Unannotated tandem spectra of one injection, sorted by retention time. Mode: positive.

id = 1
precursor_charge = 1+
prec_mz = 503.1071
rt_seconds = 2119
147.0658(8),149.0449(100),
167.0555(22),190.9977(3),
221.0841(16),239.0952(9),
264.2690(3),281.0512(56),
299.0619(71),326.9654(11),
341.0171(14),344.9761(45),
359.0292(18),400.9867(3),
415.0366(38),444.9930(4)
END

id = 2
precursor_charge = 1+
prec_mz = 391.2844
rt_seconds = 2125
71.1048(13),113.1019(34),
148.9810(100),166.9342(21),
261.0733(19),279.1169(98),
373.3511(6)
END

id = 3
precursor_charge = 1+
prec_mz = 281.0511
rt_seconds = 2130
105.0687(5),123.0823(8),
125.1151(3),149.0739(6),
149.9552(2),153.1507(3),
169.1865(4),179.2137(5),
183.1800(5),187.1543(2),
191.1314(2),198.0961(2),
203.1985(3),207.1140(6),
221.1058(23),223.2498(8),
224.1393(3),225.1446(6),
235.2369(10),237.2161(4),
239.0253(8),244.1666(2),
245.2632(24),249.2505(3),
253.1209(7),263.2435(100),
264.2457(10),265.0953(3)
END

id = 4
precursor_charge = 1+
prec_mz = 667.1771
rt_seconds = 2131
98.0032(2),156.1059(2),
169.8194(2),279.1133(8),
311.2984(3),335.1785(3),
336.1800(7),434.1474(3),
509.1822(10),510.1890(31),
515.9515(3),526.7074(2),
531.4706(2),566.2528(10),
596.6169(2),608.9583(3),
620.0427(2),621.3067(6),
622.3129(100)
END

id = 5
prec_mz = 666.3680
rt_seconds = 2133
271.2063(5),279.1145(5),
335.1770(10),433.1544(2),
453.1219(3),509.1848(28),
565.2481(16),621.3102(100)
END

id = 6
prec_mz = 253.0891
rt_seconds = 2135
111.1091(2),123.1389(4),
127.0543(2),143.0504(2),
151.0839(9),153.1429(4),
165.2028(2),169.0227(11),
175.1351(4),177.0870(4),
183.1624(2),193.0977(23),
194.9641(64),197.1500(9),
207.2367(6),210.9665(97),
212.0270(2),217.1276(14),
217.9333(2),235.2135(100),
236.1107(4)
END

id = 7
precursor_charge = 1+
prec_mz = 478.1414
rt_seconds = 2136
96.9793(43),100.1122(100),
105.9663(41),122.0090(44),
123.0809(72),137.0976(47),
142.1818(53),168.8610(47),
168.9303(54),184.0733(83),
352.9528(43),421.9066(49),
461.7141(46)
END

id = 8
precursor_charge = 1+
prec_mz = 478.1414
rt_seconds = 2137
109.0898(3),123.0635(4),
127.0626(6),136.9922(3),
139.1071(4),141.0401(5),
155.1192(5),169.0477(4),
171.1048(6),267.1125(3),
348.3264(6),378.1581(3),
381.2376(7),393.0632(5),
397.1581(6),403.4594(4),
415.3282(15),416.3936(3),
418.2047(5),419.4474(5),
429.2083(18),433.2094(94),
442.2593(4),443.2324(3),
460.2860(52),461.0714(100),
462.0494(6),469.2570(3)
END

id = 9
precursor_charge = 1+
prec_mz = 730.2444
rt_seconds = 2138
207.0062(7),223.0527(17),
266.9705(4),281.0476(14),
297.1438(14),315.0760(5),
341.1226(6),355.1030(37),
371.0825(60),371.9890(3),
429.1115(98),445.1555(100),
463.1790(4),519.1630(9),
589.5399(11),651.2158(7),
665.7653(2),667.1224(47),
712.4834(2)
END

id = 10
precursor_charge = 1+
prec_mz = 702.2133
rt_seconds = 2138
207.0495(5),223.0610(21),
281.1177(13),297.0298(11),
315.0276(5),341.2105(3),
355.1212(27),356.0224(3),
364.2633(2),371.0834(42),
372.0828(3),379.8834(3),
429.0591(68),445.0498(100),
445.9272(5),463.0475(7),
512.5337(2),519.2150(8),
565.3372(3),626.5021(6),
650.8052(5),651.4692(4),
663.8722(3),666.4817(9),
667.2979(64),672.0331(2),
684.6373(12),685.8314(3)
END

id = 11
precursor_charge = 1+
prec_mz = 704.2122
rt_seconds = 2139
184.1283(37),207.0394(9),
223.0733(10),283.0507(8),
297.0998(13),299.2005(9),
341.1316(9),356.1627(7),
357.0130(17),371.2017(28),
372.2560(9),373.1395(15),
429.2051(39),430.1071(20),
431.1135(65),445.2815(48),
446.2989(32),447.1841(72),
447.8465(8),464.4728(16),
520.1265(10),563.5454(22),
610.3776(7),645.4979(8),
653.1995(18),668.3422(25),
669.2880(100),686.6072(16)
END

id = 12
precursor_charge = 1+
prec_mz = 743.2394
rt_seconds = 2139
195.0548(18),261.7495(14),
443.4347(12),471.5238(13),
476.1037(21),477.2389(11),
513.2139(12),521.0573(18),
528.4211(15),559.5796(12),
576.4502(15),597.6844(12),
601.7227(20),602.5593(97),
603.2286(12),607.8389(25),
620.6865(14),643.7122(20),
645.6060(12),649.4935(11),
662.6639(15),683.6191(12),
684.5179(15),685.5555(36),
698.4865(41),707.4624(11),
725.4950(100),726.6174(11)
END

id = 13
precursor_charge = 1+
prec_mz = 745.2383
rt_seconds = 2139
184.0515(98),345.1380(21),
385.0796(18),415.1115(28),
433.2618(46),454.2471(17),
477.0632(19),507.1128(24),
514.2790(17),531.4775(20),
542.3820(18),545.3254(26),
547.5623(18),562.9207(34),
580.0620(31),602.5078(18),
603.4760(22),641.5883(19),
647.5327(54),657.4696(20),
660.6265(23),668.0730(25),
671.5994(17),685.7021(47),
695.4711(19),702.5970(17),
727.5879(100),728.6499(17)
END

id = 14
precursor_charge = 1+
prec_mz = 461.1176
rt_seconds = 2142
139.0859(22),163.7989(22),
193.2448(25),195.0022(32),
237.0788(47),238.3023(23),
239.0747(31),255.1221(43),
275.3362(22),279.1307(27),
284.2117(23),331.1309(23),
341.3051(100),359.3315(25),
361.4389(23),387.1697(48)
END

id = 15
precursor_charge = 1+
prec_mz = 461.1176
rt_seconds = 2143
237.1445(9),238.1444(7),
239.1458(16),255.1815(10),
269.1467(7),289.3066(19),
303.2047(26),307.2076(8),
323.2707(9),330.3286(9),
341.4091(11),356.7812(16),
373.2683(8),387.3296(6),
397.3213(6),398.3243(5),
400.0165(5),401.3059(8),
403.2886(9),405.2083(10),
415.2917(20),416.3957(28),
417.2348(6),419.3912(6),
425.2208(13),429.1614(71),
443.2219(100),444.1906(11)
END

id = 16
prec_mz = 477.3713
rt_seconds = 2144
123.0772(7),195.0764(10),
231.0292(7),255.2020(8),
267.2054(9),277.3167(6),
326.9792(8),339.1127(7),
341.1923(11),351.2652(6),
357.0649(6),359.0475(7),
378.3101(9),392.9265(8),
401.0740(9),403.2226(12),
414.0992(7),415.3295(10),
416.9252(26),417.7471(18),
419.2658(26),431.2799(7),
432.3339(66),433.3488(6),
441.3792(10),445.3810(29),
459.3925(100),460.2777(29)
END

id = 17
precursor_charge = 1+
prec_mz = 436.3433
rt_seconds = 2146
324.1873(18),325.0660(5),
391.2425(100),418.3089(5),
419.3022(2)
END

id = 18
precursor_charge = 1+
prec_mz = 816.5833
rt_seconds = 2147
184.0181(42),337.2576(13),
341.3007(3),461.2383(4),
462.2523(3),519.5085(5),
564.4119(2),629.6619(6),
630.6205(7),631.6174(100),
632.2776(5),639.6371(3),
642.5594(4),644.5862(12),
657.5571(5),675.6573(13),
678.5598(4),716.6149(5),
718.5265(2),735.5892(4),
739.5999(8),753.5862(5),
766.6750(3),773.6370(3),
780.6637(5),784.6354(3),
798.6268(95),799.6205(5)
END

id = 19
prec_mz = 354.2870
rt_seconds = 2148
103.0730(100),175.0739(69),
267.0420(30),309.2479(4),
336.3918(12),337.2956(35),
339.0411(2)
END

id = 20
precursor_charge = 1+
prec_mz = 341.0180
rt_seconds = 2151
111.1243(9),122.9628(6),
137.0612(13),163.2059(5),
167.0812(5),179.1075(9),
183.1264(5),209.1423(14),
211.2126(9),227.1724(5),
235.2432(6),243.2759(7),
263.2039(10),265.2966(7),
267.0930(33),269.2285(6),
281.1993(35),282.8774(7),
285.2117(28),296.2711(8),
299.3037(24),300.1013(7),
305.2087(10),311.1541(6),
322.3106(25),323.2398(89),
324.9191(100),326.0045(53)
END

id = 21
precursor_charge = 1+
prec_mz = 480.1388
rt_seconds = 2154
123.1370(4),149.1059(5),
151.0246(21),184.0525(8),
213.0019(6),286.3118(5),
293.2306(6),295.1577(4),
332.6764(5),339.2809(4),
349.0275(7),350.2150(9),
360.9512(4),382.2001(4),
385.3458(4),399.3980(4),
417.3635(27),420.3943(13),
421.3556(6),422.3029(7),
431.0479(25),435.3275(75),
436.5314(6),444.4977(5),
445.5373(7),462.4169(100),
463.1772(64),464.1717(7)
END

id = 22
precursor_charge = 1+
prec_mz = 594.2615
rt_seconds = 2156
356.9939(6),398.9840(7),
429.0830(15),447.0208(40),
487.2121(2),489.0214(100),
490.3417(2),549.4448(3),
576.3538(3)
END

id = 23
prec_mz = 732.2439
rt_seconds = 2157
184.0036(100),223.0910(7),
224.0646(4),225.0274(3),
281.0404(6),297.1285(7),
299.0804(4),355.1331(15),
356.0694(6),357.1437(14),
371.0653(10),372.1627(12),
373.1033(30),429.1383(22),
430.0674(16),431.0330(30),
444.3293(3),445.1422(18),
446.1800(15),447.0831(33),
521.3149(4),547.6428(6),
591.8872(7),634.6025(3),
653.2476(3),669.1351(38),
714.7251(7),715.6191(5)
END

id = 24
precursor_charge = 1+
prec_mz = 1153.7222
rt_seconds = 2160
335.2209(10),409.3289(10),
494.1362(7),521.5765(9),
522.4774(8),672.3796(10),
683.5608(16),684.9204(19),
702.5812(8),765.5624(12),
787.8595(9),844.4010(20),
845.7455(34),846.7593(100),
912.9930(8),930.7705(8),
939.7240(14),1046.9908(14),
1068.5941(42),1077.3640(25),
1093.7600(9),1108.8297(15),
1112.4890(14),1115.5300(8),
1118.9062(10),1121.7786(13),
1135.4908(15),1136.5449(23)
END

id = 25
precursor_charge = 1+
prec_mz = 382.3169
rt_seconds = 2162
103.0528(100),175.0444(58),
206.9871(3),280.1271(2),
319.2122(3),322.1754(5),
337.2561(30),346.3916(5),
347.1158(4),348.1756(2),
352.2290(2),364.2675(18),
365.2818(10)
END

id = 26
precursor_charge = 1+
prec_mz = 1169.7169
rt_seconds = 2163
537.3909(30),541.5188(25),
599.4528(30),605.2574(34),
697.5978(49),779.7810(22),
878.7062(29),902.7100(28),
991.9272(29),993.7076(36),
1047.6355(41),1050.5574(100),
1051.4921(32),1053.4196(24),
1066.6621(30),1084.1240(50),
1084.7505(43),1095.4421(22),
1107.7235(24),1108.3579(26),
1109.6727(39),1112.2383(45),
1116.7754(27),1127.1400(37),
1139.1659(31),1140.2336(28),
1151.0223(28),1151.8531(90)
END

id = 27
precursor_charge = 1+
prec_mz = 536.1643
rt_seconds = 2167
147.0657(5),149.0449(59),
167.0553(12),221.0844(12),
223.0632(9),225.0429(5),
239.0944(6),281.0513(82),
299.0619(100),326.9662(8),
341.0179(11),344.9764(27),
355.0699(2),359.0286(15),
415.0367(40)
END

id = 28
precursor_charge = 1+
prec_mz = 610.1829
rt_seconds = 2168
149.0448(14),167.0553(4),
184.0734(2),221.0841(27),
239.0946(12),266.9991(5),
281.0512(14),285.0096(29),
299.0617(17),344.9766(5),
355.0696(100),400.9846(11),
415.0368(11),418.9947(5),
425.3281(2)
END

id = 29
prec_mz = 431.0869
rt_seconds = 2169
98.9843(100),147.0656(4),
149.0449(48),150.0438(5),
151.0417(18),167.0554(9),
169.0520(4),208.9533(13),
210.9506(6),225.0428(7),
227.0385(4),311.2944(8),
312.3019(2),324.9871(3),
326.9840(12),341.0182(12),
342.0191(10),343.0159(65),
344.9943(3),359.0287(18),
360.0294(15),361.0263(96),
431.0878(2)
END

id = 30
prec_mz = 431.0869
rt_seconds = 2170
125.0182(4),208.9247(3),
237.0795(5),307.2714(3),
318.9307(11),320.9290(20),
341.0303(16),342.0126(14),
343.0274(100),360.9900(3),
413.2831(4),415.0843(4)
END

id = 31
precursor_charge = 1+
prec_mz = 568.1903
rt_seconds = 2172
363.2520(14),371.1679(24),
425.2836(16),427.4160(18),
439.3423(7),445.2698(9),
463.3494(13),465.2306(9),
476.5745(8),481.4230(10),
487.5563(19),496.3362(10),
505.5301(48),507.4334(10),
508.4216(11),509.5425(16),
510.2763(10),511.2616(10),
519.1886(29),523.4045(100),
526.2308(9),533.4420(8),
536.2746(7),549.8826(12),
550.5921(58),551.5330(35),
559.3284(24),563.0036(7)
END

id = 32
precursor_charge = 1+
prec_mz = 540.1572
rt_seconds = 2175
283.1485(12),284.1954(7),
285.0661(7),309.3074(3),
327.7279(4),352.2574(3),
408.0984(3),423.2545(6),
435.4092(5),441.4107(3),
445.1276(32),449.4309(6),
459.4548(11),462.2452(4),
476.4730(3),477.4851(38),
479.0693(3),480.2474(5),
481.3132(4),482.5144(12),
494.4847(7),495.4533(36),
504.4138(4),507.2129(25),
508.0359(3),521.5740(13),
522.3748(39),523.2177(100)
END

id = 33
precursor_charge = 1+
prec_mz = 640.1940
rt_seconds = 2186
281.0036(100),296.9588(74),
298.9541(25),341.2917(10),
354.9863(46),371.0372(69),
373.1371(12),432.9885(8),
445.1617(26),455.3542(15),
475.1143(6),499.4312(7),
503.0791(38),523.5148(6),
535.0931(85),536.4354(7),
559.5110(11),576.9997(32),
580.9030(7),582.3875(16),
583.2982(42),584.3498(13),
593.7812(10),595.0234(77),
621.9100(30),622.6223(10),
623.3518(11),624.0291(7)
END

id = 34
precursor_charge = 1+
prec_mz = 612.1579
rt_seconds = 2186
149.0447(76),151.0417(12),
167.0534(8),221.0839(74),
222.0849(26),223.0794(25),
239.0950(33),241.0920(12),
266.9973(12),281.0505(45),
282.0519(13),283.0485(26),
285.0091(98),286.0103(31),
287.0068(77),299.0613(38),
300.0643(19),301.0576(28),
344.9809(9),346.9780(12),
355.0695(62),356.0704(48),
357.0671(100),400.9805(14),
401.9848(16),402.9835(47),
417.0349(9),420.9908(24)
END

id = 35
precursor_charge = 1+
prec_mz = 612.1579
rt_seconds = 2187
221.1312(2),223.2018(2),
281.0222(44),281.9485(3),
283.0893(4),297.0361(38),
298.8849(24),355.0673(61),
356.0897(23),357.0517(69),
371.0553(42),371.9865(3),
373.0327(15),507.1468(3),
521.2936(3),549.6010(6),
552.7825(2),567.5413(6),
579.2526(8),593.6033(5),
595.0169(100)
END

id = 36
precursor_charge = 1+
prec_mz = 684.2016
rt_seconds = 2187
109.1012(2),149.0448(29),
167.0549(7),209.0122(2),
221.0840(33),223.0625(5),
225.0426(31),239.0950(16),
264.2685(9),265.2719(6),
266.9979(2),281.0510(10),
285.0097(21),295.1039(2),
299.0614(16),324.9894(2),
341.0178(62),355.0695(60),
359.0284(100),400.9837(11),
415.0359(4),417.0357(5),
418.9936(6),429.0879(32),
475.0037(5)
END

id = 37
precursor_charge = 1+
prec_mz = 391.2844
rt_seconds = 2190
113.0791(33),148.9601(100),
166.9609(25),261.0238(26),
279.1241(98),373.2799(8)
END

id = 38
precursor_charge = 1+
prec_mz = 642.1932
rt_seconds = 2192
280.9773(86),281.9977(40),
283.0382(68),297.1175(42),
298.0625(20),299.0216(78),
300.1437(20),301.0066(29),
355.1165(39),356.0934(15),
357.0634(55),371.1227(39),
372.0717(20),373.1328(65),
395.3009(19),505.2960(27),
537.2343(53),543.3850(14),
565.3195(14),578.4191(13),
579.4056(37),582.3381(16),
584.4423(21),596.5183(45),
597.1565(100),623.2939(15),
624.4810(64),625.4648(24)
END

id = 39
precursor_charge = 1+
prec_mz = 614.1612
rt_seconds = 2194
281.0038(19),282.0827(8),
283.0222(15),297.0489(15),
298.0254(10),299.0067(23),
300.0877(5),301.0365(10),
355.0610(10),356.0168(3),
357.1314(20),358.1982(5),
359.0647(7),371.0685(11),
372.2556(6),373.0659(20),
374.2491(2),375.0706(4),
415.2717(2),551.4408(4),
556.4187(3),595.8363(8),
597.0131(100)
END

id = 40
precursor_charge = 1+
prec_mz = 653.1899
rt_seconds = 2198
173.0940(14),273.8103(11),
281.1840(12),341.3024(21),
384.1974(16),389.3823(12),
415.1439(28),468.3709(59),
506.0961(13),523.4411(14),
549.1920(13),572.2464(29),
579.4880(18),589.7272(26),
590.6021(21),593.3086(17),
595.4514(29),596.4578(13),
597.3352(60),607.5968(14),
608.4420(12),609.4553(16),
610.8067(13),618.0511(13),
634.7671(45),635.4570(100),
636.4719(30),637.1983(48)
END

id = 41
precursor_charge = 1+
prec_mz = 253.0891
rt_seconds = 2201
109.1348(2),111.1461(3),
112.9537(2),141.0563(2),
151.1692(3),155.0682(2),
169.0480(5),170.9963(4),
175.1618(16),177.0998(6),
189.1530(5),193.0897(17),
195.0390(67),196.2090(2),
197.1658(7),209.1142(4),
211.0003(96),211.9136(4),
217.1747(22),223.1687(3),
235.1496(100),243.8033(2)
END

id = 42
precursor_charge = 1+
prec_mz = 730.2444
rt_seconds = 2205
93.9833(3),95.0861(4),
109.1022(4),115.0135(3),
133.1019(5),135.1147(3),
147.1160(5),151.1117(14),
161.1318(5),184.0733(100),
195.0060(3),241.1957(4),
249.2242(4),277.2164(67),
313.1438(3),319.0276(3),
320.2586(8),341.0181(3),
351.2521(9),355.0716(9),
365.9149(3),471.3643(3),
527.5131(3),549.6992(3),
556.2492(3),567.8508(4),
589.4827(84),704.6345(4)
END

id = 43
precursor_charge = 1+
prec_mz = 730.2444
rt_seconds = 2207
184.0388(5),206.9899(4),
223.0004(9),281.0699(7),
297.0633(7),340.9424(3),
355.0334(25),371.0316(25),
429.0491(34),445.0378(47),
503.2218(3),519.1973(9),
545.3856(2),589.4922(100),
590.5173(2),651.1403(2),
667.0739(18),670.5282(3),
687.5254(2),712.6205(4)
END

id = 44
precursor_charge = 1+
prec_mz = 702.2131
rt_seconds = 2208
206.9018(12),281.0309(18),
324.9858(17),354.9836(14),
364.2386(34),365.3063(12),
371.0903(34),375.2754(14),
390.2704(15),429.1168(53),
441.4214(16),444.9867(100),
496.3870(12),507.1092(16),
517.3527(17),540.3586(13),
561.5588(17),604.2307(13),
626.6408(50),639.5486(14),
642.3527(22),644.5211(77),
657.7311(14),658.4993(22),
666.8892(83),683.8034(38),
684.6719(96),685.5342(75)
END

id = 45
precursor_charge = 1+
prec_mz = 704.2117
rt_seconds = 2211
166.1445(5),184.0230(100),
185.0582(15),371.1976(6),
372.1583(5),431.1367(7),
446.1461(5),447.1855(9),
519.3837(17),521.3586(7),
534.4962(5),547.5728(4),
563.5203(25),598.9427(5),
614.6553(4),623.5489(9),
630.5964(5),641.4230(7),
642.8948(5),645.3809(5),
646.6315(11),659.5645(8),
662.0169(5),667.8786(7),
669.1209(27),685.5741(20),
686.5577(57),687.7221(8)
END

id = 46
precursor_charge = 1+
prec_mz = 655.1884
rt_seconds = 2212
173.1204(10),195.2306(11),
201.1803(10),296.2363(9),
297.3168(19),325.3190(9),
341.3152(25),342.3178(12),
369.3271(16),371.4398(32),
414.6965(12),467.5037(10),
470.4085(21),508.0996(14),
527.4456(19),549.9686(44),
557.6158(10),579.2749(10),
592.6027(22),595.5872(13),
597.8321(23),599.3730(33),
610.2018(21),625.3405(9),
636.5569(11),637.5457(61),
638.4635(100),639.1999(18)
END

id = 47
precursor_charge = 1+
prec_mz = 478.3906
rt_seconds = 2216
97.0651(41),100.1120(58),
112.9100(27),123.0810(44),
134.1703(29),149.0236(53),
150.0142(28),184.0740(38),
192.1532(29),193.0326(28),
206.0249(30),254.8733(26),
322.7965(29),390.0523(33),
461.1910(29),478.3964(100)
END

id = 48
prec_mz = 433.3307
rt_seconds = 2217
98.9843(100),149.0232(21),
208.9529(19),210.9501(25),
212.9472(4),238.9997(3),
313.2731(5),320.9189(4),
343.0176(2),345.0100(2),
363.0247(3),433.3273(2)
END

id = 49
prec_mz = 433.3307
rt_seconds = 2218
85.0852(46),99.0779(12),
113.0396(5),127.0648(69),
141.1492(61),148.9770(12),
166.9870(14),208.9723(7),
210.9924(7),269.0367(6),
275.0574(84),279.2047(6),
289.0999(78),293.1136(100),
307.1449(72),313.3199(6),
318.9357(13),320.8682(92),
321.8760(9),322.8574(66),
323.7631(10),345.0164(14),
370.2528(9),377.1057(12),
388.3129(16),415.1928(27),
416.2562(14),417.0581(6)
END

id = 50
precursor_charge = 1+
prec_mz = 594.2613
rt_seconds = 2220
340.9783(3),356.9892(12),
399.2085(3),429.1110(23),
445.4774(2),447.1042(23),
487.1548(2),489.0467(100),
489.9234(2),534.4367(3),
549.4229(4),576.4187(5),
577.2814(3)
END

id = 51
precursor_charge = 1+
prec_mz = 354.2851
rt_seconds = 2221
103.0282(100),175.0647(66),
266.9715(15),309.3059(2),
336.3259(8),337.2325(33)
END

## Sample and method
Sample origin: Mus musculus
Instrument: LTQ Orbitrap Velos Pro
Preparation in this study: Lung homogenized in ammonium bicarbonate; MPLEx chloroform/methanol extraction, lipid (organic) phase analysed by LC-MS/MS on LTQ Orbitrap Velos Pro, positive mode.
Method: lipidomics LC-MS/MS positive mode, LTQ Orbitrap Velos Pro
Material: lung
Time: 4 days
Dataset: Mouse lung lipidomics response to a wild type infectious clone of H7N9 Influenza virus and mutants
